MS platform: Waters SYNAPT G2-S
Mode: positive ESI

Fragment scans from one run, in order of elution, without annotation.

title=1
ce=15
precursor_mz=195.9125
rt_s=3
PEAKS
107.1417 , 100
108.0548 , 45
118.9206 , 86
120.9562 , 52
122.8457 , 68
136.9350 , 86
138.9528 , 100
152.0841 , 61
156.9614 , 64
171.1881 , 77
//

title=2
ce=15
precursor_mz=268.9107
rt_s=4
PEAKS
132.9045 , 100
133.9059 , 53
148.9228 , 39
149.9031 , 63
182.1136 , 34
207.8675 , 38
210.8833 , 86
211.8812 , 31
212.8719 , 28
247.0513 , 29
//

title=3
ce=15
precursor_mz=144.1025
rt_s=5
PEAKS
131.0608 , 100
144.1005 , 100
//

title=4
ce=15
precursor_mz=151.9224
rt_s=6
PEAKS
151.0570 , 100
152.0599 , 55
//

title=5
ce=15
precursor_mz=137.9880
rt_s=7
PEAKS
103.9006 , 23
124.8362 , 100
124.8803 , 25
132.1922 , 26
//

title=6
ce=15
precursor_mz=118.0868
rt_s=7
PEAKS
118.0864 , 100
//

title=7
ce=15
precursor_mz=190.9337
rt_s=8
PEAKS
107.8827 , 88
118.8276 , 62
136.3448 , 100
//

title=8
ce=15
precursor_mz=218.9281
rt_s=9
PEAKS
106.0743 , 45
115.0534 , 35
115.0936 , 24
117.0687 , 40
132.9021 , 100
133.9114 , 31
136.9304 , 68
150.9137 , 34
165.0661 , 44
165.9433 , 55
//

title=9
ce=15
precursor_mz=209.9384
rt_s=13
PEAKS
101.9412 , 17
132.9025 , 14
138.9630 , 24
149.9052 , 30
150.9125 , 42
151.9250 , 100
167.9171 , 23
190.9333 , 17
//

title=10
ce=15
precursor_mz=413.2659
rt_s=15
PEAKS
118.9229 , 67
171.8603 , 51
233.2754 , 65
248.8302 , 59
249.8339 , 100
276.9277 , 61
286.7884 , 57
311.8386 , 71
367.2806 , 51
413.2639 , 71
//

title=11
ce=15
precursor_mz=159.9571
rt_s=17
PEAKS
100.9932 , 43
112.2458 , 40
116.9781 , 43
131.0835 , 100
//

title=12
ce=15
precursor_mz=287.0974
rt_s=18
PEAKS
132.9037 , 13
148.9222 , 14
205.9366 , 12
209.8731 , 100
210.8764 , 20
210.8831 , 18
211.8711 , 60
212.8669 , 19
227.8817 , 11
273.1185 , 12
//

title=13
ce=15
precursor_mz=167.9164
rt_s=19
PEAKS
125.9360 , 72
130.9699 , 100
141.0406 , 37
//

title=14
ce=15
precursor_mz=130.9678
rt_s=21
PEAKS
106.0653 , 100
//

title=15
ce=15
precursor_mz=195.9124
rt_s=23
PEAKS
110.8567 , 63
113.1345 , 74
120.9502 , 71
121.0622 , 100
136.9343 , 76
144.1039 , 76
145.0335 , 63
163.0775 , 61
169.0735 , 71
180.2267 , 63
//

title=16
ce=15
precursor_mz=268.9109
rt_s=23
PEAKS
116.9103 , 44
149.8318 , 84
150.9359 , 29
177.1256 , 51
178.9126 , 29
196.9171 , 38
198.8627 , 100
210.8774 , 29
211.8875 , 56
248.1131 , 43
//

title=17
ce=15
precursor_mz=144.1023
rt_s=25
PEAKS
105.8751 , 23
117.0581 , 27
117.0710 , 35
121.9405 , 100
144.0987 , 97
//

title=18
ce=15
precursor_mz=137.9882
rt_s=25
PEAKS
122.0603 , 100
//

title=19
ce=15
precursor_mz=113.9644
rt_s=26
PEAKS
100.3017 , 100
104.7570 , 52
110.4585 , 78
//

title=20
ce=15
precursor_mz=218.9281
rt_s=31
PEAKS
111.8900 , 87
115.9944 , 100
118.9230 , 85
135.9175 , 65
143.0732 , 83
176.8812 , 44
178.0516 , 42
182.0576 , 77
204.9309 , 40
214.9879 , 56
//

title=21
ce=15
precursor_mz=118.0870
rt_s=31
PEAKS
118.0887 , 100
//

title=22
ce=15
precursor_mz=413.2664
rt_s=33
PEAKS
171.0099 , 28
172.1406 , 22
248.8273 , 53
249.8376 , 52
256.8493 , 30
264.8055 , 21
357.7487 , 23
357.8470 , 26
394.3008 , 31
413.2663 , 100
//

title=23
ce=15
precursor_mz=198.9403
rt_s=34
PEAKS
110.1039 , 70
117.9387 , 93
125.9415 , 63
127.9767 , 63
134.9880 , 100
140.9191 , 74
141.9363 , 57
152.0195 , 59
172.8674 , 61
174.9246 , 91
//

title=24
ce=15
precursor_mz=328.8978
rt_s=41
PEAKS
164.9267 , 47
180.9086 , 35
194.0954 , 33
196.8785 , 57
212.8406 , 31
212.8497 , 100
214.0535 , 33
214.0591 , 51
252.0876 , 19
255.9517 , 25
//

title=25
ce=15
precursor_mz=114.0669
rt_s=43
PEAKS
101.1008 , 6
104.1027 , 4
104.9452 , 4
106.9719 , 5
107.8600 , 4
108.0213 , 6
108.8879 , 4
110.8995 , 5
111.9913 , 5
114.0666 , 100
//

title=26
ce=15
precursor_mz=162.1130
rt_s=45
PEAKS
138.0870 , 100
//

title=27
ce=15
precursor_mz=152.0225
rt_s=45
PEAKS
108.0825 , 88
112.0395 , 100
142.4159 , 64
//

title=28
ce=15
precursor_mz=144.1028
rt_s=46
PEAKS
102.0558 , 2
144.1026 , 100
//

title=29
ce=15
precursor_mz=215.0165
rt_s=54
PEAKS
112.0729 , 41
114.1273 , 50
118.9200 , 100
130.0865 , 45
133.9692 , 63
136.9203 , 69
136.9283 , 65
138.0526 , 40
158.1179 , 61
172.0888 , 73
//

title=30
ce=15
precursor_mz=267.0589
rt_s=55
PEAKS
100.9715 , 19
108.0445 , 12
110.0716 , 100
110.1040 , 31
122.0255 , 23
152.0787 , 13
157.0317 , 24
169.1008 , 16
189.0049 , 16
191.0760 , 13
//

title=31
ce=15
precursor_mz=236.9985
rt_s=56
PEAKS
110.0342 , 85
114.9593 , 40
118.9216 , 100
132.0101 , 75
136.9325 , 58
152.0744 , 39
165.0634 , 77
182.1003 , 38
204.1254 , 56
216.9601 , 38
//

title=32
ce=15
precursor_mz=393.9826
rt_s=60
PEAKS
101.9771 , 48
141.1066 , 38
152.0352 , 64
155.9494 , 46
161.0148 , 37
173.9605 , 50
184.1016 , 66
201.9575 , 100
239.0628 , 41
299.9928 , 46
//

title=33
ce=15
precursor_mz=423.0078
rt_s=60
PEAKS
124.9920 , 100
125.9954 , 14
126.9710 , 13
136.9321 , 15
150.0562 , 13
150.9733 , 13
168.9812 , 14
186.9933 , 23
391.3294 , 15
392.7405 , 14
//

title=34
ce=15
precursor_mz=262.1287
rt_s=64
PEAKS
111.0041 , 45
127.9581 , 55
132.0546 , 43
138.0549 , 46
144.0663 , 45
144.1006 , 100
192.0796 , 43
204.0522 , 41
209.0161 , 36
249.1402 , 54
//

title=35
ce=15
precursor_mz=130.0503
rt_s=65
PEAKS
102.0435 , 100
113.9655 , 53
124.3448 , 44
//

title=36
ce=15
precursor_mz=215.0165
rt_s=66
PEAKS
104.1339 , 82
110.9758 , 91
116.0691 , 82
132.9586 , 85
136.0420 , 88
147.0226 , 85
154.9011 , 85
169.9319 , 100
170.1107 , 97
208.8523 , 79
//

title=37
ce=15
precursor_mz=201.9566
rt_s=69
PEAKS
112.0230 , 89
128.9099 , 72
130.0669 , 48
135.9820 , 80
144.8675 , 63
145.9718 , 61
158.0277 , 67
158.0876 , 52
158.1332 , 100
168.9197 , 50
//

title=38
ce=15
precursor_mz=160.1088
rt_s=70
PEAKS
100.0777 , 64
101.0613 , 49
117.0451 , 100
120.0829 , 36
//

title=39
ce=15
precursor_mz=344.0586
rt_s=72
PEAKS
118.9192 , 55
121.0657 , 52
136.9326 , 67
137.0628 , 45
142.0274 , 48
193.0105 , 55
199.0744 , 75
205.9322 , 46
239.0187 , 100
344.0616 , 46
//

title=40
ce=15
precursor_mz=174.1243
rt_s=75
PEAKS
116.9245 , 40
118.9207 , 35
124.9462 , 69
130.0664 , 37
130.1216 , 22
131.0507 , 43
131.0708 , 26
140.9424 , 22
158.0975 , 47
174.1241 , 100
//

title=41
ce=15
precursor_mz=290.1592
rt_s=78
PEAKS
101.0589 , 49
128.0024 , 63
151.8964 , 38
189.0617 , 100
198.9695 , 36
202.0897 , 41
202.1065 , 44
211.0168 , 35
247.0493 , 68
248.9863 , 52
//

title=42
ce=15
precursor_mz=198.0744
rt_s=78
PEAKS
103.9254 , 51
110.9758 , 53
119.0850 , 44
121.0795 , 58
129.0303 , 100
137.9486 , 73
139.0092 , 84
154.0690 , 51
161.9792 , 40
181.0864 , 44
//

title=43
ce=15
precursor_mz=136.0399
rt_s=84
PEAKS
108.0480 , 100
110.0615 , 70
112.0860 , 40
119.0352 , 45
119.0396 , 48
//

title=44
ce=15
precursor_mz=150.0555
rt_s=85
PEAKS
108.0447 , 59
109.0527 , 5
110.0614 , 100
122.0240 , 14
126.0529 , 4
127.0930 , 5
132.0460 , 6
135.0816 , 6
136.0405 , 13
//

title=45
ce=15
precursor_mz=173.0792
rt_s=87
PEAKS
104.0666 , 56
108.0531 , 85
119.8807 , 100
130.0670 , 89
132.0440 , 75
133.8972 , 44
144.0836 , 89
153.9175 , 83
164.8220 , 52
173.0796 , 81
//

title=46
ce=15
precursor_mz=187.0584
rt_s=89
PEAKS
102.0481 , 33
109.0526 , 100
110.0580 , 28
111.9127 , 29
127.0525 , 28
133.0677 , 29
149.0044 , 26
149.0574 , 45
149.9778 , 31
160.0639 , 24
//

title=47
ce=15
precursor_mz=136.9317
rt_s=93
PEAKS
108.0527 , 62
119.0366 , 62
123.0643 , 100
//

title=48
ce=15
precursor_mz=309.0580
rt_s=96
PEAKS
110.0347 , 13
137.0838 , 4
180.0883 , 100
209.8730 , 19
//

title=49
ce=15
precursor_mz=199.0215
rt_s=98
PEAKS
115.0527 , 5
116.0199 , 5
130.0665 , 100
140.0471 , 5
157.0771 , 17
167.0613 , 8
184.0975 , 4
//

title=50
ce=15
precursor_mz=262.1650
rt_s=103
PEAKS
121.0532 , 31
135.0928 , 21
144.1033 , 75
165.0746 , 30
168.0681 , 49
180.9808 , 30
220.1783 , 31
231.0556 , 22
254.0566 , 33
262.1661 , 100
//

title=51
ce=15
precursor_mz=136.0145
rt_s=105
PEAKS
110.0630 , 78
121.0922 , 43
122.0826 , 100
//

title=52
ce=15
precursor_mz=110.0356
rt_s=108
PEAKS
110.0385 , 100
//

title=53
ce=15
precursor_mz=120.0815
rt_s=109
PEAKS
103.0553 , 100
120.0806 , 77
//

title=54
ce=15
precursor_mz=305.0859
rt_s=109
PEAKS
128.0657 , 63
131.0303 , 72
152.9883 , 82
173.0443 , 93
190.0972 , 67
207.8798 , 60
226.1483 , 79
243.0440 , 53
261.1623 , 100
290.1395 , 59
//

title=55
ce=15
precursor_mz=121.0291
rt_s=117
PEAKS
120.0810 , 25
121.0273 , 100
121.0342 , 13
//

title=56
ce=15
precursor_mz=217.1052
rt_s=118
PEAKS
106.0323 , 67
111.0451 , 67
116.0617 , 100
130.0651 , 77
143.0740 , 85
147.0683 , 77
147.0920 , 84
160.0775 , 97
173.1083 , 75
174.0938 , 90
//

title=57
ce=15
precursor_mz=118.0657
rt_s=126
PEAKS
103.0546 , 100
103.0593 , 17
118.0672 , 52
//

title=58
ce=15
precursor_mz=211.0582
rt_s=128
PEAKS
111.0451 , 65
122.0982 , 100
133.0661 , 69
146.0005 , 79
149.0885 , 60
153.0691 , 54
165.1023 , 90
169.9883 , 76
172.9911 , 76
199.0642 , 51
//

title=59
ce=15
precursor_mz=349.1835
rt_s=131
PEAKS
106.0657 , 1
110.0445 , 2
116.0747 , 1
120.0807 , 3
146.0588 , 2
155.0848 , 2
157.8431 , 2
173.1084 , 2
328.8970 , 2
349.1827 , 100
//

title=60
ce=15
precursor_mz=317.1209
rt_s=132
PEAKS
111.0806 , 53
121.0650 , 23
129.0822 , 8
139.0760 , 100
140.0794 , 10
144.1037 , 59
157.0810 , 7
157.0865 , 21
241.0493 , 6
241.1068 , 12
//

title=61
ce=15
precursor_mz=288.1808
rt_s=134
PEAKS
113.0616 , 54
123.0426 , 52
145.1031 , 50
146.0595 , 94
149.0849 , 84
200.9901 , 100
202.9842 , 58
214.0918 , 45
220.0973 , 68
243.1483 , 63
//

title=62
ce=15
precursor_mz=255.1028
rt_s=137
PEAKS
103.0558 , 81
109.0665 , 55
128.0529 , 65
133.9848 , 58
135.0327 , 70
146.0601 , 55
169.0664 , 58
170.1166 , 66
239.8942 , 55
255.1033 , 100
//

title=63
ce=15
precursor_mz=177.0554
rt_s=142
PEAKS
105.0311 , 63
115.0558 , 49
120.0806 , 80
132.0442 , 61
132.0822 , 41
134.0392 , 66
135.0160 , 68
141.0531 , 39
152.0481 , 41
177.0558 , 100
//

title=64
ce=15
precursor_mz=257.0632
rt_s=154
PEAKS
109.1002 , 98
119.0882 , 74
119.9640 , 72
134.9406 , 89
154.0798 , 78
161.0738 , 72
172.9357 , 87
176.0694 , 100
194.9033 , 85
203.1058 , 85
//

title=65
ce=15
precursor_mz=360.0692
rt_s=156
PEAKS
144.0448 , 100
145.0511 , 24
149.1343 , 35
161.8822 , 24
173.1295 , 33
184.0382 , 27
199.0202 , 42
259.0710 , 26
330.3612 , 25
342.1819 , 26
//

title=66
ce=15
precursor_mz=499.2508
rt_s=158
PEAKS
113.9740 , 10
170.9949 , 12
184.0062 , 11
197.0838 , 13
289.0439 , 12
323.2209 , 100
339.9297 , 11
363.0318 , 14
433.1447 , 25
499.2540 , 36
//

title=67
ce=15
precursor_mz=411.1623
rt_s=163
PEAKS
130.0669 , 63
161.1308 , 18
184.0758 , 18
194.9352 , 20
218.0843 , 21
235.0928 , 100
235.1003 , 30
236.0985 , 31
238.0914 , 39
312.9359 , 21
//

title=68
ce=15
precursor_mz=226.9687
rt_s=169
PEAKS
109.0644 , 20
115.0549 , 23
131.0876 , 23
140.0687 , 19
142.0797 , 18
147.9807 , 42
147.9850 , 100
165.9927 , 26
180.0230 , 22
189.0709 , 26
//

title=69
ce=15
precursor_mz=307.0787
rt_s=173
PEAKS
147.0130 , 51
147.9836 , 99
148.9857 , 8
163.0066 , 100
164.0093 , 6
164.0141 , 11
165.0214 , 10
165.9940 , 8
208.9747 , 6
226.9688 , 34
//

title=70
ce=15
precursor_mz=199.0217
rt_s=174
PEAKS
115.0533 , 33
127.0487 , 50
131.0596 , 28
142.0807 , 75
145.1017 , 100
156.0939 , 36
157.0992 , 65
167.0879 , 36
169.0638 , 27
182.0073 , 35
//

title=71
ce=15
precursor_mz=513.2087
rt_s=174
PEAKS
220.0797 , 8
226.0411 , 5
226.9707 , 7
232.9834 , 5
232.9901 , 9
265.0770 , 8
285.1846 , 13
287.9238 , 12
303.0969 , 6
513.2079 , 100
//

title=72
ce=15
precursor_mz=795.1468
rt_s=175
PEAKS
232.9866 , 91
253.9485 , 74
301.0936 , 87
340.9915 , 81
448.2412 , 77
501.0324 , 70
515.2021 , 100
608.0612 , 100
609.2162 , 72
736.0248 , 66
//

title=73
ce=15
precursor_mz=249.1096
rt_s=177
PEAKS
132.9050 , 94
133.9824 , 39
147.9844 , 58
149.9068 , 100
151.9037 , 26
160.9902 , 33
163.0790 , 33
163.9943 , 26
190.9349 , 40
225.2758 , 28
//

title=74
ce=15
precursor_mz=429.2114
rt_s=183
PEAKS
106.0682 , 56
145.0273 , 52
159.0805 , 40
177.0569 , 36
187.0455 , 47
191.0421 , 48
225.1140 , 100
253.1398 , 66
289.9674 , 37
291.1260 , 42
//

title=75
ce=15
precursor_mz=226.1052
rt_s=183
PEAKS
127.0431 , 98
128.0633 , 100
131.0880 , 69
142.0894 , 78
147.0821 , 96
155.0879 , 71
158.1102 , 64
166.0815 , 73
168.0482 , 71
169.0749 , 58
//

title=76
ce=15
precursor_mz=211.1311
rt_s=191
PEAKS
115.0558 , 66
116.9332 , 38
128.0614 , 77
189.0728 , 100
189.9728 , 59
197.0625 , 36
//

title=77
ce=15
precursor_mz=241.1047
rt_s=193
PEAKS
101.9753 , 51
119.0505 , 70
127.0611 , 61
142.0683 , 48
156.0920 , 62
161.2098 , 47
179.1618 , 100
181.0857 , 77
199.0109 , 64
224.0454 , 52
//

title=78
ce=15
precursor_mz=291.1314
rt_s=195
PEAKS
107.0741 , 76
115.0558 , 88
132.0441 , 78
141.0715 , 75
150.0265 , 84
168.0715 , 76
188.9822 , 69
219.1418 , 73
232.0596 , 76
233.9282 , 100
//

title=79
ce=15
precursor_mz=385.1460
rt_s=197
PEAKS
115.9683 , 71
136.0501 , 79
143.0850 , 89
209.1156 , 100
211.1270 , 70
211.1343 , 73
211.1441 , 73
297.0389 , 82
321.1545 , 75
354.9427 , 77
//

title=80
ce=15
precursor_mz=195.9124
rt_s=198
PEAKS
106.9807 , 59
107.0512 , 55
113.9642 , 71
117.9620 , 49
121.0994 , 96
133.0349 , 61
135.0465 , 100
135.0669 , 53
155.9894 , 57
166.0758 , 65
//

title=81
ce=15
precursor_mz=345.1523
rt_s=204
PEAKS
130.0659 , 1
164.1548 , 1
215.0776 , 1
227.0070 , 1
228.9617 , 1
231.1484 , 1
293.2038 , 2
322.1647 , 1
322.2872 , 1
345.1526 , 100
//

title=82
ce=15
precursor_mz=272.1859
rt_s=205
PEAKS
129.0682 , 54
131.0874 , 100
149.9061 , 63
152.9018 , 62
158.0592 , 58
168.0901 , 54
188.0244 , 85
193.0515 , 54
217.0351 , 56
234.0140 , 54
//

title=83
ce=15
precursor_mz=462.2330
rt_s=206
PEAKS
121.0858 , 55
145.1043 , 55
148.1133 , 93
169.1010 , 55
287.1292 , 91
289.1065 , 71
303.9917 , 62
373.8355 , 57
454.1131 , 79
462.2365 , 100
//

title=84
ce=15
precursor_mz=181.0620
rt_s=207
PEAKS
100.1384 , 100
112.0791 , 48
125.0550 , 39
154.0678 , 95
166.0645 , 61
167.0739 , 46
//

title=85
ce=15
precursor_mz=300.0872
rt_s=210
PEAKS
127.8652 , 78
157.0318 , 67
162.1004 , 65
181.0534 , 76
191.0752 , 63
214.0238 , 100
253.1065 , 72
256.0986 , 65
260.8918 , 67
267.1021 , 61
//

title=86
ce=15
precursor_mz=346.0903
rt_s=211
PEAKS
121.9848 , 19
128.0616 , 22
145.1027 , 26
161.9167 , 18
173.0992 , 28
184.0091 , 19
193.9684 , 22
202.0193 , 100
204.0681 , 30
252.2449 , 19
//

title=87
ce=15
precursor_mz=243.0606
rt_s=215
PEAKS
127.9569 , 67
128.9031 , 77
143.0421 , 82
160.0369 , 49
163.9911 , 82
165.9517 , 54
174.0275 , 56
184.1256 , 92
193.0399 , 59
228.1647 , 100
//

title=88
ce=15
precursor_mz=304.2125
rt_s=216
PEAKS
117.0298 , 17
121.0883 , 26
128.8718 , 19
149.0703 , 15
180.1022 , 100
181.1037 , 30
209.8738 , 17
262.1112 , 16
285.2528 , 16
286.9976 , 17
//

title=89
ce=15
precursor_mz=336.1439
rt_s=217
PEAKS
121.0825 , 86
125.0207 , 86
129.0718 , 91
162.0594 , 79
164.9980 , 91
174.0235 , 100
176.0713 , 91
184.0955 , 81
203.9987 , 93
286.7722 , 86
//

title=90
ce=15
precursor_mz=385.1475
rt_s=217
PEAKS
119.0877 , 62
146.0605 , 48
157.1046 , 69
206.1086 , 55
206.9758 , 69
209.0596 , 52
228.0342 , 70
235.8764 , 93
328.0303 , 80
385.1528 , 100
//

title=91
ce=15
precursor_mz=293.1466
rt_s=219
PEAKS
119.0485 , 68
124.0085 , 68
128.0633 , 66
134.0969 , 74
168.0698 , 100
176.9607 , 84
183.0416 , 58
203.0590 , 86
216.0637 , 72
233.0757 , 60
//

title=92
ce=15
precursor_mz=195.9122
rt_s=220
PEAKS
111.0450 , 76
133.1004 , 71
134.8250 , 42
135.9440 , 45
145.1030 , 58
149.0551 , 100
//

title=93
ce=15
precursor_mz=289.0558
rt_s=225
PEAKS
129.1266 , 75
145.9955 , 68
171.0892 , 80
181.0594 , 84
197.0198 , 100
206.8244 , 73
212.1527 , 82
215.2159 , 95
255.1657 , 89
269.0671 , 70
//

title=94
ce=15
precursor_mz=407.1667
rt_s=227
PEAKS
165.0218 , 21
210.0157 , 25
231.1386 , 100
232.0148 , 32
232.1420 , 31
233.1076 , 26
258.0294 , 23
281.0156 , 22
339.8236 , 23
362.0099 , 22
//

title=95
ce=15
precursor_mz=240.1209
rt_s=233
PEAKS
127.9177 , 100
130.0658 , 54
132.9039 , 54
136.0869 , 79
144.0664 , 67
144.9634 , 73
153.0249 , 56
167.2016 , 54
189.9948 , 71
240.1229 , 87
//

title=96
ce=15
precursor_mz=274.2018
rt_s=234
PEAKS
103.0551 , 97
120.0842 , 62
132.9043 , 67
133.9136 , 78
147.9085 , 48
149.9076 , 100
154.0248 , 52
182.0756 , 72
209.0982 , 65
238.0513 , 65
//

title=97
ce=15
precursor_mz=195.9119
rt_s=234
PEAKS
105.0699 , 58
107.0734 , 47
108.0540 , 40
115.0690 , 44
119.0185 , 37
120.9263 , 90
157.0934 , 100
165.0712 , 47
170.0584 , 35
//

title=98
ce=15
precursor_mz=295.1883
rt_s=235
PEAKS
132.9055 , 54
135.1151 , 45
146.0022 , 45
165.0540 , 100
181.1006 , 75
188.0133 , 45
197.1293 , 55
198.0293 , 45
209.0885 , 52
255.1152 , 86
//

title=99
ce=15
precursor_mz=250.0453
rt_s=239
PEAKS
109.0644 , 13
132.9049 , 36
137.0599 , 27
149.9075 , 100
150.9126 , 39
151.9223 , 14
167.9172 , 35
168.9236 , 14
182.0253 , 14
232.1118 , 19
//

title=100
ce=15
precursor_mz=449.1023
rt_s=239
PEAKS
145.1002 , 41
164.9193 , 30
217.1005 , 64
247.1201 , 32
253.0181 , 31
257.1143 , 49
273.0744 , 100
273.1097 , 86
284.8882 , 35
384.2096 , 30
//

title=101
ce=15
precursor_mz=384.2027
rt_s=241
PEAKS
130.8570 , 49
144.0823 , 43
188.1142 , 36
204.0366 , 25
213.1974 , 21
226.0087 , 24
245.8642 , 27
260.0520 , 30
384.2012 , 100
384.2081 , 89
//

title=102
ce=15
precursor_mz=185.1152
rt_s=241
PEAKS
105.0685 , 79
115.0527 , 88
128.0646 , 100
147.0119 , 62
//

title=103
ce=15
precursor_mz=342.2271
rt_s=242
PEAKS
150.9166 , 33
163.1149 , 100
199.1794 , 89
221.9883 , 31
248.7319 , 30
254.1604 , 28
267.1607 , 30
302.0376 , 36
311.1483 , 26
342.2266 , 43
//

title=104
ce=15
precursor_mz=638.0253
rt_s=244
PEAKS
135.1100 , 74
183.0785 , 71
214.0799 , 77
232.0943 , 68
285.1563 , 71
397.2205 , 70
447.4394 , 72
539.0709 , 100
543.3176 , 97
613.3644 , 79
//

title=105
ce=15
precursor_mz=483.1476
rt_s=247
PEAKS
189.0228 , 83
205.8993 , 71
241.9173 , 75
249.1133 , 69
257.2318 , 100
323.0352 , 64
356.9997 , 63
374.1240 , 64
464.1522 , 86
483.1503 , 89
//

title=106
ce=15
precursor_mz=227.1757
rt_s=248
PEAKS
115.0562 , 67
116.0641 , 50
129.0680 , 55
142.0745 , 50
145.0132 , 100
146.0153 , 52
149.9068 , 92
170.0822 , 64
170.0976 , 74
212.0848 , 50
//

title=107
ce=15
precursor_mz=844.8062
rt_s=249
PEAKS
250.9604 , 44
286.1735 , 100
405.8827 , 38
453.3594 , 41
575.8320 , 39
732.9448 , 82
761.1711 , 89
823.6540 , 66
837.3785 , 87
839.1287 , 45
//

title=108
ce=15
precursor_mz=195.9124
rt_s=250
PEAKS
107.0503 , 53
113.9632 , 86
117.9356 , 37
122.0173 , 31
128.0633 , 100
131.9728 , 37
132.9948 , 45
136.1714 , 49
157.9794 , 27
//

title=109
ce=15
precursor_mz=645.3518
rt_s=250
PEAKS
136.9708 , 48
182.0605 , 51
208.2475 , 52
331.0843 , 59
422.0232 , 48
452.9304 , 54
550.7166 , 75
588.5566 , 92
611.8510 , 79
629.8483 , 100
//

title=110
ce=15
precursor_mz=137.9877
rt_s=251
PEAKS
110.0856 , 100
113.0364 , 41
//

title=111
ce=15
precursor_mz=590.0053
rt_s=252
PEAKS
159.1128 , 100
183.1523 , 31
261.0580 , 35
311.0152 , 34
392.1328 , 33
396.0135 , 42
463.7541 , 43
476.4879 , 40
507.0398 , 33
510.7709 , 34
//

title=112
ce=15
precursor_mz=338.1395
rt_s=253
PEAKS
122.9257 , 48
123.0092 , 36
134.8916 , 35
142.9252 , 49
147.9969 , 44
173.0256 , 46
195.8766 , 35
296.0994 , 100
312.6617 , 62
338.1360 , 95
//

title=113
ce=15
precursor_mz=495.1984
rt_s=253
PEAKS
118.0729 , 2
150.0934 , 2
209.0461 , 3
230.0512 , 2
319.1132 , 3
376.7718 , 2
434.3040 , 2
435.0988 , 2
460.7237 , 2
495.2005 , 100
//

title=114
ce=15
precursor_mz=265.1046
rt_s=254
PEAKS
119.0154 , 16
132.9039 , 27
149.0287 , 24
153.0236 , 84
165.0267 , 20
173.0242 , 18
181.1033 , 14
209.0471 , 100
209.0525 , 36
227.0588 , 90
//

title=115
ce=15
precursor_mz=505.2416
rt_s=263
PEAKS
135.0006 , 71
161.0975 , 62
217.0342 , 62
316.0573 , 91
322.8610 , 53
331.1521 , 100
343.8440 , 71
365.1471 , 55
461.4837 , 67
505.2341 , 57
//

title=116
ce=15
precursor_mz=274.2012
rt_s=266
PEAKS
130.0684 , 100
132.9039 , 67
136.9248 , 51
147.0725 , 38
149.9081 , 53
149.9249 , 43
151.9258 , 68
164.0123 , 45
167.9155 , 50
171.1127 , 39
//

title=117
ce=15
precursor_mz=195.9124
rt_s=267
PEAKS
121.9945 , 75
122.9971 , 48
129.0730 , 38
130.0697 , 48
137.0032 , 54
145.0663 , 38
145.9328 , 75
170.1126 , 44
171.0778 , 50
182.0476 , 100
//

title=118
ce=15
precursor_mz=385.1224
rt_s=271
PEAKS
126.9716 , 62
135.1176 , 82
154.0119 , 40
157.1003 , 96
168.9833 , 67
181.0165 , 78
209.0470 , 44
209.0720 , 100
297.0966 , 49
340.1281 , 42
//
